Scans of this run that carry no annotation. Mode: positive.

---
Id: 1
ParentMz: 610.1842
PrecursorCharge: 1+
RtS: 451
mz_values: [149.045,167.055,221.084,239.095,266.999,281.051,285.010,299.062,344.977,355.070,400.985,415.037,418.995,489.057]
intensity_values: [1573,521,2241,1767,201,1020,2968,2396,486,9999,1011,944,834,235]

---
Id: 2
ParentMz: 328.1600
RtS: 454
mz_values: [140.130,175.176,181.214,197.210,199.241,201.168,205.884,208.207,212.252,222.240,228.079,230.222,232.209,244.158,245.129,245.947,251.102,252.019,252.730,254.100,263.196,265.157,266.038,268.247,269.279,270.214,282.323,283.286,284.246,286.207,292.249,293.326,296.312,310.193,311.208,311.925]
intensity_values: [265,265,339,339,209,267,221,526,475,221,252,279,343,352,5084,549,412,1057,300,1134,211,564,502,777,504,400,1131,2194,1419,231,862,870,1313,9999,5319,508]

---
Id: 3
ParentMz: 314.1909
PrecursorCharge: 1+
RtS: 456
mz_values: [123.118,137.098,148.027,157.910,172.188,173.164,181.156,182.098,183.106,192.223,194.144,209.115,213.112,221.825,232.137,237.132,240.198,246.049,254.175,256.277,268.287,269.200,272.024,277.926,279.049,280.143,281.154,282.266,286.269,295.284,296.250,297.176]
intensity_values: [368,371,424,354,1285,339,556,430,414,1117,762,386,451,461,5004,417,448,398,738,1611,859,705,365,3210,494,631,429,889,662,1795,9999,4685]

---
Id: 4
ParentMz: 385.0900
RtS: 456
mz_values: [113.088,119.012,123.060,137.180,193.190,195.025,211.201,213.273,231.205,237.214,241.257,249.139,253.235,255.114,263.140,265.139,283.230,297.227,311.301,325.239,326.239,339.225,340.242,341.108,349.304,350.392,353.306,357.346,366.348,367.252,368.300]
intensity_values: [343,853,374,277,222,304,229,310,698,214,215,9999,570,486,245,2138,252,660,705,1407,1146,517,229,880,471,284,514,496,1065,7720,1684]

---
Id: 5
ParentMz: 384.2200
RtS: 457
mz_values: [193.096,217.233,221.093,229.215,233.213,239.199,240.219,262.096,264.195,265.266,267.252,268.288,271.337,279.240,281.274,282.249,283.196,285.257,295.265,296.266,307.232,310.298,312.339,324.317,325.340,326.329,328.226,335.388,338.344,339.371,341.094,343.344,349.385,365.442,366.288,367.283]
intensity_values: [1111,491,591,408,423,425,612,728,1279,754,891,658,707,466,907,588,2291,986,931,701,437,761,1144,1772,583,1441,1052,534,819,876,1110,564,3160,1327,9999,9582]

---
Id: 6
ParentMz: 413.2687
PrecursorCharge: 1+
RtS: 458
mz_values: [88.080,105.142,199.077,223.136,237.199,239.128,255.106,265.299,269.177,277.048,281.179,283.235,291.167,293.063,295.258,297.251,309.071,311.176,325.172,326.264,327.206,337.293,339.262,341.297,352.212,353.159,355.106,367.281,368.237,371.327,377.346,379.289,381.287,394.324,395.240,396.192]
intensity_values: [9999,521,516,463,804,463,2053,490,1304,554,1706,600,516,898,540,956,702,702,763,2189,462,447,1061,575,506,2641,1384,1033,1147,453,1194,556,1218,899,8051,2741]

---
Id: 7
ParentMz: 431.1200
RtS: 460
mz_values: [193.050,194.053,195.055,342.071,343.072,359.077,360.080,361.082,385.092,386.096,387.098,404.107,405.109,431.125]
intensity_values: [351,285,103,76,93,58,146,145,121,865,1247,267,182,9999]

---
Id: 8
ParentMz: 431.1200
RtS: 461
mz_values: [320.946,342.116,343.074,385.158,386.152,387.142,413.333,431.116]
intensity_values: [332,785,506,858,6149,3864,636,9999]

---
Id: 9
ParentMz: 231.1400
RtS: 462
mz_values: [93.124,109.058,121.135,130.987,133.035,135.100,145.097,147.181,149.063,159.154,161.189,171.191,173.060,175.040,185.142,187.128,189.109,195.203,201.177,203.109,203.856,213.076,214.078]
intensity_values: [259,3076,259,268,391,3259,223,483,2678,408,1153,346,1824,9999,1084,2885,4636,203,738,9613,302,7377,549]

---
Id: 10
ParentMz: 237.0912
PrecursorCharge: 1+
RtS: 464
mz_values: [105.021,113.082,114.069,115.115,117.059,123.086,149.088,159.034,165.166,167.091,168.090,168.951,175.161,177.099,179.172,191.082,193.054,195.023,201.197,209.069,217.971,219.096,220.132]
intensity_values: [3386,752,453,224,2622,312,275,1321,228,237,286,224,252,303,832,9999,2517,1049,420,8456,355,8764,260]

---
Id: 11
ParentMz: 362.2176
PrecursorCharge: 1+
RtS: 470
mz_values: [93.129,97.064,99.085,101.138,109.096,111.110,113.133,115.147,123.126,137.158,139.051,141.086,157.041,193.174,215.193,232.167,242.279,271.246,274.325,278.221,279.145,288.277,292.223,295.363,299.315,302.176,303.258,320.263,326.311,327.224,329.170,330.282,334.305,343.374,344.327,345.252]
intensity_values: [330,1671,2191,608,313,873,1204,569,799,372,211,419,1325,237,267,568,344,393,249,316,508,217,745,553,231,606,210,627,235,594,490,519,298,464,4814,9999]

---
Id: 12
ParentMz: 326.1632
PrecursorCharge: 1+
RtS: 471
mz_values: [111.152,137.092,140.060,154.105,154.990,158.026,170.012,189.066,193.098,204.177,206.156,207.065,210.128,219.165,220.140,221.060,223.123,224.145,225.008,228.171,243.038,252.138,266.142,267.295,268.247,280.338,281.254,283.119,284.179,290.206,291.148,293.189,294.127,298.322,308.139,309.223]
intensity_values: [454,1040,364,898,454,320,455,551,507,1085,415,403,429,385,396,324,889,320,383,2634,7593,931,1221,535,748,767,852,929,3003,1061,1211,423,1433,941,9999,5843]

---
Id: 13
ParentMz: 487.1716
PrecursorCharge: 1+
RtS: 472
mz_values: [237.162,253.185,255.155,281.279,299.244,311.279,348.384,355.429,356.339,367.168,370.313,371.274,383.283,384.326,385.405,387.228,388.318,399.430,400.403,402.369,411.208,413.365,423.432,427.312,429.288,441.302,442.300,443.287,451.515,452.258,455.399,468.408,469.371,470.328,478.086,478.976]
intensity_values: [1037,962,850,810,754,887,893,1440,781,836,743,1139,976,1042,762,2467,1357,816,807,1219,1056,1826,818,2517,2218,1540,1907,1511,996,1452,1248,4528,9999,3674,1490,910]

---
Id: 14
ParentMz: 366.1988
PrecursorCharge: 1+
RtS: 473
mz_values: [232.127,232.954,279.107,280.165,282.257,306.231,307.244,319.162,320.239,321.306,322.267,330.221,334.185,348.294,349.200]
intensity_values: [6225,216,9999,239,249,405,287,258,200,265,299,430,401,3029,1476]

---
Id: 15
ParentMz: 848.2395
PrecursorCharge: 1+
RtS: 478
mz_values: [564.274,566.246,621.455,663.847,718.558,730.703,760.482,761.587,762.596,788.235,790.604,794.248,805.503,813.254,829.877,830.626,831.453]
intensity_values: [507,834,217,584,452,281,402,1529,210,351,391,202,204,9999,286,633,1057]

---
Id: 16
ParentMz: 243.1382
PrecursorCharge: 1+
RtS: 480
mz_values: [105.029,137.149,139.053,155.094,157.156,165.031,173.061,183.082,187.141,197.157,199.146,201.159,207.213,215.203,225.098,226.181]
intensity_values: [9999,234,213,248,206,2517,263,1714,541,758,310,1090,514,886,4255,473]

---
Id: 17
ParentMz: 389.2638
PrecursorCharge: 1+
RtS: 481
mz_values: [71.066,99.047,113.039,140.106,148.980,167.038,219.074,251.108,253.217,260.996,263.216,269.114,277.184,279.150,287.212,289.155,290.162,293.188,297.268,307.264,308.139,317.262,331.221,333.243,334.315,335.228,347.196,349.214,355.304,356.165,359.267,363.261,372.267,373.248,374.283,375.011]
intensity_values: [834,253,1909,722,6425,1431,598,615,259,1971,325,308,380,5751,279,8676,272,386,257,1040,348,349,911,691,283,371,356,333,1099,291,352,352,674,9999,6767,307]

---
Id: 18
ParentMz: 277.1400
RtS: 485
mz_values: [105.034,149.024,149.060,157.065,175.076,189.091,203.070,221.081,231.119,231.137,259.131,259.205]
intensity_values: [738,9999,1510,496,962,270,1479,803,294,317,418,205]

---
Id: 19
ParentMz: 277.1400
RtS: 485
mz_values: [123.102,149.010,155.182,157.145,175.142,177.133,181.220,189.139,203.054,205.049,217.148,219.125,221.072,223.072,231.129,235.250,241.289,249.249,259.188,260.073]
intensity_values: [348,8398,235,648,263,252,225,543,9999,5175,894,529,1640,242,1680,867,395,1077,5331,504]

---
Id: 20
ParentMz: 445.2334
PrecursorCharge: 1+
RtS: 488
mz_values: [99.008,115.148,129.075,132.927,163.017,181.233,219.199,229.190,239.271,251.237,261.287,263.210,284.914,298.956,311.727,315.229,324.355,325.183,329.393,354.126,357.369,363.404,371.393,382.419,384.190,396.277,400.286,401.173,403.340,427.340,428.437,429.219,436.846]
intensity_values: [244,1175,1188,334,610,246,444,275,707,704,441,775,322,241,1033,550,1592,1039,633,1007,3032,1057,2038,1415,1061,578,471,2079,485,3471,1495,9999,3017]

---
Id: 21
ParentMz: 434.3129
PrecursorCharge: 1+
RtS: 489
mz_values: [280.155,303.209,304.299,320.987,370.380,371.408,374.173,376.287,377.221,387.387,388.305,389.207,398.309,402.391,416.370,417.307,425.862]
intensity_values: [289,202,204,220,651,455,408,7758,310,249,1689,9999,380,264,1780,1344,280]

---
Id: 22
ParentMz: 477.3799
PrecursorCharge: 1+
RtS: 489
mz_values: [102.117,376.286,377.314,378.300,459.388,460.314]
intensity_values: [9999,2739,1783,450,364,389]

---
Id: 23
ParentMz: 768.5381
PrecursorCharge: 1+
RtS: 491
mz_values: [176.035,180.100,193.062,253.187,282.289,315.345,335.301,337.218,376.372,377.419,393.344,396.054,409.471,428.394,436.927,438.280,486.545,494.150,502.836,508.311,547.237,553.332,582.273,593.463,596.110,610.369,639.352,651.546,658.297,683.311,724.039,733.649,735.025,750.524,751.749,765.731]
intensity_values: [1095,2127,1675,754,1617,1959,1183,962,2243,2345,2446,1312,3098,2973,1099,795,811,975,842,1540,1346,1168,1765,5283,1562,3034,2741,967,751,1467,6567,9999,2158,6996,2988,954]

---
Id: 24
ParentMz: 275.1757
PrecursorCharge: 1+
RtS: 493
mz_values: [105.091,137.103,149.152,153.106,175.106,177.106,187.127,189.174,191.135,192.222,197.180,203.188,215.256,217.248,218.114,219.132,229.206,231.205,233.121,239.193,243.185,247.229,257.177,258.170]
intensity_values: [203,720,861,592,212,286,216,604,225,220,321,449,1012,1291,781,9999,1271,315,920,289,235,1445,7197,839]

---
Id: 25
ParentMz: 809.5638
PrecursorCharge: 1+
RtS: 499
mz_values: [237.244,365.134,377.733,410.115,416.222,421.246,425.079,429.456,432.221,433.746,434.376,531.610,555.411,584.299,590.943,604.365,605.782,621.364,653.562,678.529,695.571,712.698,714.211,719.119,724.320,733.333,735.631,750.689,751.414,765.248,773.310,774.424,777.567,784.950,791.323,792.594]
intensity_values: [704,566,659,612,1267,1262,1487,660,905,2776,9999,705,556,565,603,765,654,813,1006,685,958,796,626,786,801,727,710,749,616,1891,1543,1328,1525,1013,555,2534]

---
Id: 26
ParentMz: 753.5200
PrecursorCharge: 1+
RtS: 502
mz_values: [243.967,259.832,276.132,293.179,376.259,377.263,378.266,433.448,678.242,679.999,727.511]
intensity_values: [355,414,290,422,5385,9999,5595,341,386,381,332]

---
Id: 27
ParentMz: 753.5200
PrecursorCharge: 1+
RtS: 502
mz_values: [376.279,377.313,378.309]
intensity_values: [6025,9999,5668]

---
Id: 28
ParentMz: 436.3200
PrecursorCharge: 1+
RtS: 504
mz_values: [106.945,119.072,120.153,291.180,302.168,374.176,376.258,377.263,378.266]
intensity_values: [528,430,428,615,638,474,1492,9999,1196]

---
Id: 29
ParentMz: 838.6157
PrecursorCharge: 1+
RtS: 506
mz_values: [106.908,120.966,150.911,162.189,189.190,199.789,207.998,260.138,300.159,331.237,361.145,376.242,625.901,631.569,653.550,708.033,772.200,799.258]
intensity_values: [451,1242,334,369,355,414,9999,529,402,410,436,481,367,2898,1172,460,384,415]

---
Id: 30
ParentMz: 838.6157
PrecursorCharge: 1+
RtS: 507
mz_values: [207.921,384.385,462.291,481.235,493.697,500.245,525.216,530.523,554.115,561.363,574.336,587.091,607.712,615.555,631.698,646.555,653.718,654.337,671.685,691.165,697.366,719.437,731.677,738.876,740.701,741.862,743.077,748.561,749.232,751.660,761.462,780.662,806.633,820.396,821.267,822.372]
intensity_values: [6762,619,504,760,324,464,378,465,407,794,373,708,355,487,6977,328,9999,368,1559,355,563,700,443,497,4414,573,649,504,349,7367,464,386,428,3120,1482,481]

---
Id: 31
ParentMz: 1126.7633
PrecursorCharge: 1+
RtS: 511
mz_values: [380.867,386.918,478.145,506.868,510.290,584.427,614.903,630.573,656.614,659.388,690.131,730.001,755.608,772.124,787.636,798.411,842.547,856.726,868.625,869.428,870.642,877.873,890.377,926.344,956.745,1021.508,1032.315,1036.452,1058.981,1068.827,1080.844,1102.628,1108.028,1109.229,1116.693,1126.766]
intensity_values: [579,1538,2680,687,1484,893,2040,1086,1512,535,665,697,624,919,992,2334,549,925,2800,2954,3069,1889,5439,958,724,1539,751,3596,721,1137,1561,5532,865,1693,2534,9999]

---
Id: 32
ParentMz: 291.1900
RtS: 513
mz_values: [105.143,125.146,137.160,139.145,141.085,149.080,163.146,169.142,171.169,175.207,179.212,181.202,189.147,191.151,195.168,205.188,207.167,209.093,217.046,218.216,231.062,233.177,234.186,235.189,245.142,247.281,249.233,255.274,259.139,262.192,263.230,272.254,273.188,274.177,275.265,291.191]
intensity_values: [577,368,322,414,336,1775,1014,1183,828,488,535,292,1337,299,324,299,308,6679,1108,1171,2253,1390,477,595,1882,371,696,1200,340,336,1810,1099,9999,6293,1247,2541]

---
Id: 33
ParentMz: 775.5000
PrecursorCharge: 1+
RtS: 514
mz_values: [398.242,399.245,400.248]
intensity_values: [5551,9999,5522]

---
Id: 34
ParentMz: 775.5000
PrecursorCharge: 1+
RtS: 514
mz_values: [398.228,399.254,400.252]
intensity_values: [5834,9999,6303]

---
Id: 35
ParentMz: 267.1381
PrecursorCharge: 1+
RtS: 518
mz_values: [147.055,149.055,189.090,191.181,209.094,211.068,231.185,249.153,250.029]
intensity_values: [9999,354,379,238,4235,266,456,5761,237]

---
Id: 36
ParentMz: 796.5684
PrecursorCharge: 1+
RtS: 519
mz_values: [197.128,292.345,360.099,371.307,377.271,398.198,470.354,513.341,541.558,558.343,589.532,591.008,605.561,608.938,611.374,613.443,618.195,620.305,639.283,650.846,654.252,655.535,656.366,661.420,666.610,685.525,691.597,698.582,711.376,721.701,725.330,737.548,741.556,767.609,778.624,779.506]
intensity_values: [1214,1215,1249,2030,1473,1896,2062,2097,1302,2341,2051,1493,2715,1496,1575,1371,1249,1322,1406,1246,1832,1529,1289,3488,1305,1633,1463,2153,3293,1719,1739,1244,1465,1705,9999,9281]

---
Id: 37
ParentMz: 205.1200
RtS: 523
mz_values: [109.139,123.140,131.112,135.025,145.023,145.928,147.173,149.030,159.197,161.160,163.097,177.107,187.169,200.003,201.148,203.153]
intensity_values: [464,354,252,1634,1312,257,1053,2546,1326,795,4228,9999,4138,885,279,344]

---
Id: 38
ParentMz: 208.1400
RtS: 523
mz_values: [91.085,92.067,111.043,121.096,125.038,126.064,129.128,131.022,132.934,147.077,148.029,150.073,151.964,153.108,164.113,166.052,167.113,170.124,180.223,181.153,189.161,190.163,191.209]
intensity_values: [915,1587,992,1177,842,1552,1382,1940,761,783,1180,1412,1313,2453,1376,864,465,9999,4583,977,1741,8270,2030]

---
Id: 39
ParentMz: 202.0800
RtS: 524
mz_values: [121.124,141.140,142.051,143.026,156.182,160.113,160.952,167.082,170.080,173.159,174.179,184.154,185.201,199.248,200.118]
intensity_values: [357,4904,5750,433,693,737,505,695,465,1817,761,9999,2460,340,568]

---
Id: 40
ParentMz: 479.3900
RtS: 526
mz_values: [102.102,103.104,104.122,359.205,376.410,377.302,378.306,379.311,388.035,391.327,392.319,393.318,402.435,403.386,415.391,419.246,420.797,423.376,433.372,435.432,436.389,443.410,447.384,461.243,462.266]
intensity_values: [9999,7436,1577,305,4902,2384,1935,200,286,252,254,299,320,340,309,1009,633,227,277,692,310,568,395,3845,1172]

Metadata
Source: Homo sapiens
Mass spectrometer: LTQ Orbitrap Velos
Study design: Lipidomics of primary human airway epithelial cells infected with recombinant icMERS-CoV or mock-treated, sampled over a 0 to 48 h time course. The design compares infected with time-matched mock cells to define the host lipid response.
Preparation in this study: MPLEx chloroform/methanol extraction of cells; lipid (organic) phase dried and analysed by reversed-phase LC-MS/MS on LTQ Orbitrap Velos, positive mode, HSS T3 column.
Method: lipidomics, positive mode, LC-MS/MS, LTQ Orbitrap Velos
Extract: MPLEx chloroform/methanol, lipid phase
Treatment: mock infection
Material: primary human airway epithelial cells
Time: 36 h
Data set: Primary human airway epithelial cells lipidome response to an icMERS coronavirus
